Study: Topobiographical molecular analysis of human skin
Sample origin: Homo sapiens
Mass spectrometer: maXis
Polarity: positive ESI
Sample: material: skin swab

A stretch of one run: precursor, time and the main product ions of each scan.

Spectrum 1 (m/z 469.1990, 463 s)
```
105.098[45.8]
175.124[36.9]
177.201[80.2]
178.208[20.9]
257.230[18.2]
273.201[16.5]
315.368[18.4]
379.341[17.1]
427.469[100.0]
428.474[64.0]
449.667[61.5]
450.668[49.9]
457.465[21.1]
466.699[39.0]
```

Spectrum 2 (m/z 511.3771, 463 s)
```
105.099[64.3]
105.138[18.3]
119.122[20.3]
123.121[19.9]
174.198[18.7]
175.224[21.2]
177.204[61.4]
178.209[17.0]
202.248[26.6]
220.270[51.9]
248.283[75.5]
249.289[19.5]
266.306[100.0]
373.317[19.9]
```

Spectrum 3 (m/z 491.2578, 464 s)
```
105.099[26.9]
106.101[7.4]
119.159[3.4]
163.180[3.1]
175.123[4.7]
175.221[3.8]
177.203[100.0]
178.206[16.8]
202.246[4.1]
248.285[9.5]
266.303[7.3]
319.331[11.4]
435.652[4.4]
```

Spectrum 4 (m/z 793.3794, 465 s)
```
111.078[43.7]
177.147[100.0]
178.151[32.2]
215.195[23.8]
378.318[32.6]
415.361[18.8]
455.368[20.3]
471.381[20.7]
670.555[18.0]
671.551[21.9]
773.750[22.6]
774.754[23.0]
789.682[18.8]
790.777[43.7]
```

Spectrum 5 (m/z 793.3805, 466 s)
```
105.032[4.6]
111.045[3.6]
177.089[9.0]
341.267[3.7]
415.230[2.4]
455.231[2.4]
629.350[2.1]
701.443[3.1]
723.431[2.3]
773.497[2.3]
790.432[2.6]
790.529[5.7]
791.537[3.4]
793.376[100.0]
```

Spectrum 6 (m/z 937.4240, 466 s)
```
105.032[5.8]
177.089[13.7]
345.129[5.0]
377.192[6.0]
441.208[8.6]
545.234[9.0]
599.279[5.6]
695.360[7.8]
817.399[56.8]
818.401[17.2]
819.405[9.1]
933.461[6.2]
934.468[6.4]
937.418[100.0]
```

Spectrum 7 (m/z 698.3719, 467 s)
```
105.033[16.6]
129.054[17.5]
177.089[100.0]
178.093[28.0]
183.102[19.6]
201.110[64.4]
228.133[27.6]
273.167[32.3]
328.186[27.6]
365.135[29.7]
377.195[64.1]
401.216[56.3]
428.237[19.5]
473.272[22.7]
```

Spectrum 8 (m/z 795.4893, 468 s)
```
111.043[1.9]
129.052[1.5]
177.088[2.3]
341.270[2.2]
365.133[2.3]
523.286[2.5]
577.302[3.1]
669.344[4.0]
670.351[1.7]
709.411[1.5]
723.424[1.9]
792.531[2.0]
793.378[2.1]
795.487[100.0]
```

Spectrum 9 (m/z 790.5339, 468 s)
```
101.057[21.9]
111.043[27.2]
129.052[39.3]
215.126[16.6]
341.266[44.4]
415.230[39.9]
429.246[35.1]
501.306[20.5]
629.356[27.5]
630.362[17.7]
701.444[27.8]
773.501[52.0]
774.508[41.3]
790.532[100.0]
```

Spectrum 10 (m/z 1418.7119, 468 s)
```
111.042[3.9]
177.089[5.2]
179.107[3.5]
201.111[5.0]
255.152[6.8]
377.197[7.0]
378.190[4.3]
401.221[6.5]
402.221[3.7]
1096.562[4.6]
1413.749[5.5]
1414.769[12.5]
1415.766[5.1]
1418.716[100.0]
```

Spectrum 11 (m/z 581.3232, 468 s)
```
105.034[25.7]
106.036[6.0]
123.046[7.6]
151.074[10.0]
169.113[6.0]
177.091[13.9]
178.091[10.2]
184.085[6.6]
185.110[8.4]
223.143[6.2]
521.400[5.6]
522.389[6.2]
579.383[19.5]
581.320[100.0]
```

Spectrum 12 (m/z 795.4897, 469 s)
```
105.031[1.7]
111.043[1.5]
455.225[2.2]
469.233[1.4]
495.291[1.7]
509.306[1.5]
523.285[2.5]
577.300[3.4]
669.346[3.9]
709.409[1.5]
775.514[1.3]
791.528[1.3]
792.533[1.3]
795.486[100.0]
```

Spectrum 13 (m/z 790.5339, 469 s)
```
111.043[41.2]
129.053[27.8]
215.126[49.6]
341.265[31.2]
415.228[41.2]
429.244[39.8]
555.385[16.3]
629.350[42.7]
669.339[16.0]
687.425[15.4]
755.495[23.0]
773.502[42.8]
774.510[35.9]
790.533[100.0]
```

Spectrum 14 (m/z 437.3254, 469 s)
```
125.091[4.0]
129.053[3.9]
131.087[4.4]
133.086[8.6]
189.125[7.0]
251.044[17.8]
267.260[4.2]
278.104[4.5]
297.184[5.5]
347.276[4.0]
399.309[4.2]
422.344[6.2]
435.306[5.7]
437.322[100.0]
```

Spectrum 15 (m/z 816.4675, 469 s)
```
105.032[23.1]
111.043[20.6]
177.090[65.6]
178.094[10.0]
201.110[29.7]
255.156[12.0]
377.195[22.4]
471.272[10.9]
577.299[100.0]
578.303[35.3]
599.280[25.9]
617.292[27.2]
799.439[43.2]
800.443[22.6]
```

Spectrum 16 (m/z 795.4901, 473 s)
```
105.032[4.0]
111.044[4.6]
177.089[9.9]
377.194[3.1]
495.293[1.9]
563.356[1.9]
577.300[20.4]
578.300[2.8]
605.346[2.0]
669.346[3.2]
709.412[2.6]
775.513[2.1]
793.564[7.1]
795.486[100.0]
```

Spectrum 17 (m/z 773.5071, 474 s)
```
101.059[26.0]
111.043[37.3]
129.054[71.3]
215.126[59.4]
287.180[36.4]
341.267[98.5]
415.231[63.0]
429.245[100.0]
430.253[30.2]
541.372[45.7]
629.353[78.5]
755.492[62.4]
756.493[29.5]
773.507[41.2]
```

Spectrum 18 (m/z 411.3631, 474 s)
```
105.032[3.5]
109.103[3.8]
119.086[2.7]
123.115[3.7]
129.068[2.7]
142.074[3.2]
145.099[5.6]
157.099[3.5]
177.089[12.7]
201.110[5.7]
255.208[2.7]
371.271[4.9]
395.364[3.4]
411.360[100.0]
```

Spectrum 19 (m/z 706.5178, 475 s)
```
123.069[3.0]
159.124[3.4]
177.088[11.1]
237.188[3.8]
350.284[4.0]
364.172[4.5]
365.136[28.9]
366.137[10.4]
571.440[3.2]
702.560[7.5]
703.502[4.1]
703.560[12.0]
704.563[3.4]
706.515[100.0]
```

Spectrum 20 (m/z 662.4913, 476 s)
```
101.060[3.0]
119.088[2.5]
177.083[4.2]
239.144[4.3]
340.185[2.9]
385.237[4.6]
642.510[2.6]
652.853[2.6]
658.351[2.9]
658.438[2.6]
658.535[5.6]
659.369[5.2]
659.542[6.3]
662.489[100.0]
```

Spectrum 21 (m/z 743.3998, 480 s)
```
105.033[8.0]
177.092[8.2]
178.096[8.0]
199.167[8.0]
214.158[9.8]
227.126[10.2]
377.195[10.6]
381.111[8.0]
385.235[41.2]
399.273[8.2]
569.232[8.0]
657.363[8.9]
740.455[10.0]
743.394[100.0]
```

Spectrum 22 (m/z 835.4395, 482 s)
```
111.042[4.6]
177.090[19.1]
201.110[5.0]
485.285[35.2]
486.290[12.7]
578.303[5.0]
579.307[4.1]
599.278[21.2]
600.280[9.3]
601.284[5.7]
617.295[16.0]
618.290[6.4]
619.305[5.2]
835.436[100.0]
```

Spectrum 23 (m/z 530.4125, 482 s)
```
105.034[18.2]
109.065[18.8]
136.015[29.2]
136.066[16.2]
147.069[16.2]
179.184[16.9]
235.088[20.1]
245.139[27.3]
348.177[18.2]
348.221[23.4]
375.244[24.7]
528.381[19.5]
528.428[26.6]
530.410[100.0]
```

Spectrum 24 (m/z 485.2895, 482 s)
```
105.034[0.7]
177.089[1.3]
178.093[1.3]
179.095[0.7]
485.287[100.0]
```

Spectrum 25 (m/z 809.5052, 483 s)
```
105.036[3.0]
111.042[3.0]
129.055[3.2]
177.090[3.6]
197.115[3.2]
469.237[7.0]
509.310[3.8]
577.298[3.6]
577.364[6.9]
683.368[3.8]
723.435[5.9]
724.439[4.0]
805.543[3.9]
809.498[100.0]
```

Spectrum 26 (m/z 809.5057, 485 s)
```
101.059[2.5]
111.043[4.0]
129.054[4.7]
163.076[2.1]
177.091[2.7]
215.127[2.4]
469.241[4.3]
509.307[3.6]
577.309[2.9]
683.361[5.0]
684.368[2.8]
723.425[3.8]
807.568[2.4]
809.502[100.0]
```

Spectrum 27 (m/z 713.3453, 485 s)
```
105.033[8.9]
106.036[4.4]
177.090[18.0]
178.093[3.9]
196.997[3.8]
337.100[4.9]
353.300[9.2]
365.133[8.4]
377.194[6.9]
378.200[5.9]
379.199[5.3]
399.179[5.1]
417.184[6.0]
713.339[100.0]
```

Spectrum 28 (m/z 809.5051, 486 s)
```
341.268[1.8]
342.268[1.6]
459.324[1.4]
469.241[3.5]
509.307[1.8]
537.304[2.0]
577.302[1.9]
577.371[1.7]
683.360[3.5]
723.425[2.0]
789.525[2.1]
805.561[1.4]
806.552[2.2]
809.502[100.0]
```

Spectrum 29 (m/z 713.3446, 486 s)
```
105.033[11.7]
106.035[5.7]
111.044[5.5]
175.014[7.3]
177.089[17.6]
178.092[5.7]
273.169[5.8]
337.103[7.1]
353.300[5.5]
365.134[9.2]
377.194[6.8]
379.193[5.3]
417.188[6.6]
713.340[100.0]
```

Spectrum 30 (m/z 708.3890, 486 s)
```
105.033[21.4]
111.046[8.8]
175.011[8.0]
177.090[32.1]
178.092[6.6]
365.135[48.4]
366.140[15.8]
377.195[100.0]
378.199[29.6]
497.268[6.2]
569.326[5.6]
691.358[14.6]
692.364[6.1]
693.372[8.4]
```

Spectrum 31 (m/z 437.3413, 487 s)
```
98.982[63.2]
119.047[63.2]
139.018[60.5]
155.005[63.2]
163.176[78.9]
170.102[63.2]
173.131[100.0]
174.135[60.5]
197.098[60.5]
215.143[63.2]
252.054[63.2]
399.082[78.9]
399.322[76.3]
403.339[63.2]
```

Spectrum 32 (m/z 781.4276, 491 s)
```
123.046[9.6]
177.090[7.8]
178.089[8.5]
185.114[14.0]
265.080[39.1]
266.082[7.1]
377.199[10.5]
378.198[8.5]
379.208[10.1]
405.233[15.1]
417.189[15.6]
421.343[8.0]
428.734[9.8]
781.423[100.0]
```

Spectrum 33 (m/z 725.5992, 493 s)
```
141.162[32.6]
142.166[5.3]
163.076[4.1]
177.089[3.7]
223.144[36.4]
224.148[3.5]
363.299[22.0]
364.300[10.4]
365.134[100.0]
366.136[17.3]
453.248[4.0]
539.404[3.5]
642.507[3.4]
725.598[3.5]
```

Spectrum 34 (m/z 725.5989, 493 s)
```
141.163[29.2]
142.166[4.6]
163.074[4.3]
223.145[30.6]
224.148[6.5]
363.301[27.7]
364.302[7.2]
365.134[100.0]
366.138[22.1]
367.139[4.2]
725.594[4.3]
```

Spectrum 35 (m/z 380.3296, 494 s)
```
119.086[5.0]
127.147[7.9]
133.103[4.2]
134.070[4.4]
141.163[100.0]
142.165[16.3]
149.021[4.6]
149.131[6.0]
160.115[4.4]
174.988[5.0]
223.145[51.2]
241.164[7.9]
363.303[15.1]
364.296[8.9]
```

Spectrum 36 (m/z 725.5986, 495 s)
```
141.163[31.8]
142.166[3.6]
163.075[3.1]
223.145[29.7]
224.147[4.1]
363.301[29.8]
364.302[6.6]
365.135[100.0]
366.138[19.7]
367.137[5.0]
642.511[3.3]
647.464[4.4]
```

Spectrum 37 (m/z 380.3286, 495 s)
```
97.000[5.6]
99.006[5.6]
99.117[8.7]
119.081[4.8]
141.163[100.0]
142.167[12.1]
149.019[8.1]
150.032[4.8]
179.086[5.0]
223.144[43.7]
224.140[7.0]
251.165[4.8]
363.300[14.3]
364.297[11.5]
```

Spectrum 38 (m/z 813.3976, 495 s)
```
105.032[18.3]
106.037[8.7]
119.081[5.5]
175.010[5.9]
177.088[65.1]
178.096[14.3]
201.111[5.5]
273.167[8.3]
297.045[5.9]
379.203[8.3]
417.187[9.1]
455.322[6.2]
499.296[6.6]
813.390[100.0]
```

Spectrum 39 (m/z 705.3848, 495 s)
```
163.073[6.6]
287.141[5.8]
309.270[6.4]
340.115[9.8]
365.133[47.1]
366.134[6.0]
377.193[6.9]
523.327[5.4]
585.428[33.0]
586.430[12.0]
587.445[5.4]
604.447[6.2]
669.514[6.2]
705.382[100.0]
```

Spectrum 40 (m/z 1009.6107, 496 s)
```
111.043[2.6]
129.054[2.2]
269.174[2.0]
341.258[1.9]
669.342[3.0]
682.498[1.9]
710.418[2.0]
777.402[3.0]
883.463[2.7]
911.621[7.4]
912.627[2.1]
1005.652[4.8]
1007.696[2.2]
1009.604[100.0]
```

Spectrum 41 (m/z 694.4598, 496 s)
```
123.116[19.0]
131.108[17.6]
173.076[22.9]
291.079[35.3]
291.205[19.0]
337.102[89.5]
416.236[21.6]
505.351[29.4]
509.384[24.8]
691.423[33.3]
691.488[24.8]
692.439[36.6]
692.480[47.7]
694.457[100.0]
```

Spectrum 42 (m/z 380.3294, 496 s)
```
124.119[9.4]
127.071[7.4]
141.015[9.1]
141.163[100.0]
142.166[36.9]
146.101[7.7]
183.161[7.0]
191.179[7.0]
217.013[7.7]
223.145[60.4]
224.151[7.4]
239.231[7.7]
363.301[31.2]
364.305[11.1]
```

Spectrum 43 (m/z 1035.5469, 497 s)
```
105.032[16.3]
123.043[9.6]
177.090[24.8]
255.158[8.3]
383.210[8.3]
703.484[12.3]
799.383[46.9]
800.390[32.2]
801.399[17.0]
817.402[13.0]
818.397[13.6]
1014.550[8.0]
1031.669[10.3]
1035.543[100.0]
```

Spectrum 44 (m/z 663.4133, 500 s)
```
105.033[19.1]
111.043[7.4]
123.043[4.5]
129.052[4.4]
177.090[100.0]
178.092[9.8]
201.109[4.9]
341.268[59.9]
342.270[13.0]
377.195[46.2]
378.199[12.9]
387.233[4.7]
541.372[19.3]
625.471[3.8]
```

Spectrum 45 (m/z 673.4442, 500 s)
```
111.043[4.3]
175.011[6.4]
193.021[4.6]
201.110[4.7]
273.168[4.1]
295.152[6.3]
313.158[18.8]
314.165[4.9]
353.160[7.6]
393.127[10.7]
533.284[5.9]
535.429[6.0]
635.455[3.9]
673.440[100.0]
```

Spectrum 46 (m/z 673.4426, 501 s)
```
111.042[7.0]
129.053[5.3]
175.011[11.5]
193.022[7.1]
201.109[7.3]
207.107[5.4]
273.168[12.5]
297.091[5.4]
313.160[14.7]
393.127[11.6]
394.139[6.1]
395.272[6.2]
533.284[8.3]
673.441[100.0]
```

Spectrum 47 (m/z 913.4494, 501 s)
```
105.030[5.0]
111.042[8.9]
177.088[12.5]
201.112[6.3]
477.317[9.7]
478.319[8.5]
527.226[8.4]
577.303[6.3]
578.291[4.7]
580.299[5.3]
599.282[35.0]
600.281[13.5]
617.292[16.2]
913.447[100.0]
```

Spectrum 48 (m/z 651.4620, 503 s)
```
101.059[6.2]
111.044[8.5]
129.052[15.4]
201.112[6.9]
273.169[100.0]
274.171[17.3]
311.197[6.9]
353.134[6.7]
493.291[12.9]
494.290[7.8]
561.393[18.8]
633.448[32.2]
634.445[11.8]
651.458[13.7]
```

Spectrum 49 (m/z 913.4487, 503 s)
```
105.033[12.4]
177.087[23.8]
201.109[8.9]
202.109[8.4]
273.170[8.6]
345.134[7.5]
477.318[31.7]
479.334[13.0]
527.224[8.9]
579.302[9.6]
599.279[30.5]
600.287[13.3]
911.646[7.7]
913.446[100.0]
```

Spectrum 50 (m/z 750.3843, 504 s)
```
105.033[17.4]
177.090[100.0]
178.096[28.1]
183.102[12.5]
201.109[36.0]
309.275[19.3]
328.185[19.1]
377.193[64.6]
378.195[19.1]
401.213[22.6]
428.236[19.1]
473.269[29.7]
528.289[14.7]
747.642[13.6]
```

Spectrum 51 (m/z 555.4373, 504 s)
```
148.111[9.5]
163.110[9.1]
189.083[7.9]
190.122[8.2]
218.118[8.8]
234.113[15.0]
235.117[8.2]
236.126[27.9]
252.123[22.0]
254.137[100.0]
255.138[9.3]
364.239[10.4]
366.261[16.6]
367.273[12.7]
```

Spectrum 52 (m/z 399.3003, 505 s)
```
105.072[6.4]
143.105[5.9]
147.117[5.9]
162.136[5.7]
177.089[5.7]
186.160[5.2]
207.137[5.2]
236.107[5.2]
245.127[12.1]
246.108[5.4]
259.143[7.7]
309.310[5.4]
397.194[5.9]
399.299[100.0]
```

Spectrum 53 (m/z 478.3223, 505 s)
```
111.116[14.9]
122.983[16.8]
125.056[18.0]
218.115[17.4]
236.134[27.9]
254.136[40.4]
277.197[19.9]
295.202[16.1]
341.194[15.5]
435.362[29.8]
436.359[17.4]
475.361[20.5]
476.360[18.6]
478.324[100.0]
```

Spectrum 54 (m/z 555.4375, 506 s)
```
121.101[27.0]
148.113[10.6]
162.127[17.1]
163.109[12.9]
177.086[11.1]
181.120[18.9]
190.119[21.7]
236.127[100.0]
237.130[21.4]
254.136[80.4]
255.140[17.1]
366.263[72.8]
367.264[26.7]
369.231[12.7]
```

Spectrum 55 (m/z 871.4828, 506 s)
```
177.092[7.8]
178.091[9.1]
295.195[9.8]
328.258[5.6]
345.123[6.4]
362.266[5.2]
377.202[10.1]
478.334[6.4]
495.278[7.0]
560.393[5.6]
867.521[10.3]
867.622[5.6]
868.546[5.7]
871.482[100.0]
```

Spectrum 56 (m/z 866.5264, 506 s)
```
105.033[20.9]
111.045[25.1]
163.071[25.1]
177.091[100.0]
178.087[22.5]
327.246[45.5]
377.191[28.9]
475.358[24.6]
477.319[32.6]
489.355[73.8]
490.359[20.3]
577.297[19.8]
863.486[22.5]
866.524[89.8]
```

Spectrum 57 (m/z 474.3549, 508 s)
```
95.048[13.0]
107.050[7.1]
111.038[6.8]
135.019[9.4]
153.059[6.8]
153.089[11.5]
171.064[6.5]
175.014[16.2]
216.091[7.7]
220.208[6.8]
335.190[6.5]
339.261[6.5]
441.357[6.8]
474.352[100.0]
```

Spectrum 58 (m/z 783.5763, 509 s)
```
149.026[5.2]
168.122[5.9]
175.009[5.9]
239.128[6.7]
262.256[7.0]
365.125[5.2]
377.317[6.1]
391.293[6.7]
393.295[100.0]
394.295[23.1]
395.303[6.8]
413.265[32.2]
414.269[7.6]
766.621[5.9]
```

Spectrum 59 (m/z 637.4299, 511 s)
```
141.108[8.7]
146.106[7.3]
205.100[7.0]
228.174[7.3]
249.156[7.5]
251.141[7.0]
267.152[7.3]
292.153[26.2]
307.219[10.1]
437.323[7.3]
577.450[13.1]
578.458[11.5]
635.444[7.5]
637.430[100.0]
```

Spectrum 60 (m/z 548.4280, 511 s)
```
115.111[16.5]
117.090[18.6]
173.152[13.6]
231.196[15.6]
270.217[13.9]
277.211[15.9]
298.740[14.2]
301.221[14.5]
539.910[92.6]
540.411[56.3]
540.914[21.2]
541.415[19.8]
542.394[44.5]
548.424[100.0]
```
